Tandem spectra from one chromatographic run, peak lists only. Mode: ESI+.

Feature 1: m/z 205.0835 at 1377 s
53.008:5 66.058:5 100.018:5 116.107:93 205.084:100

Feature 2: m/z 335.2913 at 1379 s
81.070:28 89.060:36 146.037:30 201.985:39 202.958:37 269.003:32 293.891:31 335.291:100

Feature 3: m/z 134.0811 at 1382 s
56.050:8 57.034:11 70.976:4 86.060:14 104.071:9 116.071:22 134.081:100

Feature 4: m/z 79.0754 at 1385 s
61.011:33 62.019:7 62.990:3 63.998:100

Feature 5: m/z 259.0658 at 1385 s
185.030:4 201.025:10 215.040:100 231.035:7 245.051:69

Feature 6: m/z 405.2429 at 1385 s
54.901:6 86.968:6 116.023:7 117.031:40 121.024:6 123.992:6 162.829:6 164.003:6 269.018:9 337.086:9 350.125:6 376.810:7 393.296:8 405.247:100

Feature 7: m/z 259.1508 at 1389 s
185.030:4 201.025:9 215.040:100 231.035:6 245.051:62 259.151:97

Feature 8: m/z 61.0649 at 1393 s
61.040:15 61.065:100 61.084:49

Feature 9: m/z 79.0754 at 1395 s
61.011:39 62.019:6 63.998:100

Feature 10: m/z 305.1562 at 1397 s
55.991:1 57.979:1 62.982:1 70.920:1 123.924:1 144.025:1 206.949:1 246.976:1 260.991:10 274.934:1 275.006:4 276.986:2 279.002:5 291.001:6 293.018:4 305.157:100

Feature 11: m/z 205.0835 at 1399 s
65.998:4 88.113:4 116.107:80 145.911:4 188.221:5 191.015:5 205.084:100

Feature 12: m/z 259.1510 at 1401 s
185.030:5 201.025:9 215.040:89 231.035:6 245.051:52 259.151:100

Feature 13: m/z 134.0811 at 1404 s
56.050:8 57.034:13 59.043:6 62.979:5 86.060:15 86.972:6 104.071:16 116.071:27 134.081:100

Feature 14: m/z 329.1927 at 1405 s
98.984:3 247.088:1 261.315:1 278.126:1 329.193:100

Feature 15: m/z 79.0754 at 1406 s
61.011:36 62.019:5 62.990:5 63.998:100

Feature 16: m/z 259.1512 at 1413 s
185.029:4 201.024:8 215.040:92 231.035:6 245.051:61 259.151:100

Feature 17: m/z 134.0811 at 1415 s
56.050:10 57.034:18 84.931:5 86.060:15 86.870:6 93.116:7 104.071:16 116.071:28 134.081:100

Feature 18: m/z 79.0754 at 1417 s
61.011:34 62.019:7 63.998:100

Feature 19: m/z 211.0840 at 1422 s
74.017:4 98.984:7 200.253:4 211.084:100

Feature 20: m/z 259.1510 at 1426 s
185.030:4 201.025:11 215.040:100 231.035:6 245.051:64 259.151:90

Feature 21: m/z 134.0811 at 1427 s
56.050:13 57.034:14 77.085:4 79.054:7 86.060:15 104.071:12 116.071:20 134.081:100

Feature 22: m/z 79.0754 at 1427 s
61.011:31 62.019:8 62.990:4 63.998:100

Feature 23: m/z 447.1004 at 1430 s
85.101:3 90.977:7 142.939:16 311.126:100

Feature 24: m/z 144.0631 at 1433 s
84.045:2 102.128:3 144.063:100

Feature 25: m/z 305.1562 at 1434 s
55.002:1 66.997:1 74.873:1 83.022:1 107.914:1 171.082:1 246.975:1 254.860:1 260.991:14 275.007:5 276.987:2 279.001:5 291.002:8 291.804:1 293.018:5 305.157:100

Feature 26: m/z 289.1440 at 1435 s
56.061:14 70.091:12 107.147:14 120.956:18 152.959:15 168.106:15 187.969:15 201.089:33 243.175:12 271.169:46 289.141:100

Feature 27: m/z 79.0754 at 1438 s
61.011:38 62.019:7 62.990:5 63.998:100

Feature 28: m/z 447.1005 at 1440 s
71.086:3 90.977:6 142.939:17 311.126:100

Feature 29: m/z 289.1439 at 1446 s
62.982:13 120.957:34 130.056:10 135.117:9 150.985:10 179.034:10 201.090:13 243.174:13 271.170:18 275.006:16 289.141:100

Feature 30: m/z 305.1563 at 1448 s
94.081:1 213.136:1 260.991:15 275.006:5 276.986:3 279.001:6 282.998:1 291.001:9 293.017:5 305.156:100

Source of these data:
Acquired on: Q Exactive HF
Extract: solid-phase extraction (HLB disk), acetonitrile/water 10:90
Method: LC-HRMS Q Exactive HF, positive mode
Material: river surface water
Setting: river, Luxembourg monitoring
Study: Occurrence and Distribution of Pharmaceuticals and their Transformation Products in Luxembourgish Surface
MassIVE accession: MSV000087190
